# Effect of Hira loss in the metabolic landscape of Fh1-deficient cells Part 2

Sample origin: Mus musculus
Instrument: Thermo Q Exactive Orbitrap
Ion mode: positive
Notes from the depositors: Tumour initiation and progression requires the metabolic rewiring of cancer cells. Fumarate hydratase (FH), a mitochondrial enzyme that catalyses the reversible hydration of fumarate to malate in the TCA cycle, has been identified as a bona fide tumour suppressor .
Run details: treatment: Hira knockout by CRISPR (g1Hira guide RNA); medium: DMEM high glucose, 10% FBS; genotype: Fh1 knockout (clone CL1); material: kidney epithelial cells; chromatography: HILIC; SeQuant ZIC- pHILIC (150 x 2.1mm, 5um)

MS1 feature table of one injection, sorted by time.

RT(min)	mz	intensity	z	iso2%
11.75	560.079	4.9e5	-	-
11.75	479.130	4.4e5	-	-
11.75	261.121	2.4e5	-	-
11.75	790.494	2.2e5	-	-
11.75	293.084	1.9e5	-	-
11.75	383.116	1.9e5	-	-
11.75	275.103	1.7e5	-	-
11.75	84.044	1.5e5	-	-
11.75	122.081	1.5e5	-	-
11.78	260.053	7.6e5	-	-
11.78	814.055	6.6e5	-	-
11.78	110.071	4.6e5	-	-
11.78	232.093	2.7e5	-	-
11.78	184.103	2.7e5	-	-
11.78	95.060	2.5e5	-	-
11.78	284.053	2.4e5	-	-
11.78	157.097	2.4e5	-	-
11.78	770.849	2.4e5	-	-
11.78	89.071	1.6e5	-	-
11.78	77.022	1.5e5	-	-
11.78	790.877	1.3e5	-	-
11.78	134.045	1.3e5	-	-
11.80	251.069	1.4e6	1	-
11.80	349.117	1.1e6	-	-
11.80	179.049	7.4e5	-	-
11.80	559.158	7.2e5	-	-
11.80	813.963	4.8e5	-	-
11.80	746.302	4.3e5	-	-
11.80	106.050	4.2e5	-	-
11.80	191.066	4.1e5	-	-
11.80	779.487	3.7e5	-	-
11.80	306.075	3.1e5	-	-
11.80	184.092	2.6e5	-	-
11.80	249.063	2.5e5	-	-
11.80	791.033	2.4e5	-	-
11.80	289.162	2.0e5	-	-
11.82	120.065	9.6e5	-	-
11.82	86.060	5.3e5	-	-
11.82	184.098	5.3e5	-	-
11.82	315.059	4.8e5	-	-
11.82	688.893	4.6e5	-	-
11.82	507.152	4.3e5	-	-
11.82	814.328	4.2e5	-	-
11.82	247.048	3.5e5	-	-
11.82	171.076	3.0e5	-	-
11.82	233.059	2.9e5	-	-
11.82	315.080	2.4e5	-	-
11.82	84.044	1.9e5	-	-
11.82	198.097	1.9e5	-	-
11.82	829.779	1.9e5	-	-
11.84	293.098	1.2e6	-	-
11.84	212.087	8.0e5	-	-
11.84	235.092	8.0e5	-	-
11.84	212.084	7.8e5	-	-
11.84	212.105	6.1e5	-	-
11.84	184.144	4.7e5	-	-
11.84	746.386	4.6e5	-	-
11.84	688.971	3.4e5	-	-
11.84	88.112	2.7e5	-	-
11.84	212.179	2.2e5	-	-
11.84	170.129	1.4e5	-	-
11.86	187.071	6.0e5	-	-
11.86	519.127	4.7e5	-	-
11.86	770.928	2.8e5	-	-
11.86	212.009	2.4e5	-	-
11.86	350.121	2.1e5	-	-
11.88	395.109	5.7e5	-	-
11.90	819.124	9.9e5	1	-
11.90	144.066	8.9e5	-	-
11.90	422.036	7.9e5	-	-
11.90	423.079	6.8e5	-	-
11.90	415.174	5.3e5	-	-
11.90	234.025	3.1e5	-	-
11.90	841.107	2.3e5	-	-
11.90	126.055	2.1e5	-	-
11.90	415.122	1.7e5	-	-
11.90	361.222	1.5e5	-	-
11.92	168.065	4.8e5	-	-
11.92	400.244	4.7e5	-	-
11.92	689.201	4.6e5	-	-
11.92	195.088	3.9e5	-	-
11.92	895.360	3.1e5	-	-
11.92	187.080	2.5e5	-	-
11.92	184.096	2.1e5	-	-
11.92	616.045	2.0e5	-	-
11.92	84.044	1.8e5	-	-
11.92	99.055	1.5e5	-	-
11.92	172.097	1.5e5	-	-
11.92	127.087	1.5e5	-	-
11.92	213.040	1.4e5	-	-
11.94	405.009	4.7e5	-	-
11.94	895.560	2.2e5	-	-
11.94	216.014	1.9e5	-	-
11.94	103.131	1.6e5	-	-
11.96	630.070	8.9e5	1	-
11.96	98.984	8.5e5	-	-
11.96	813.873	3.6e5	-	-
11.96	212.127	2.6e5	-	-
11.96	313.176	2.2e5	-	-
11.96	112.051	2.2e5	-	-
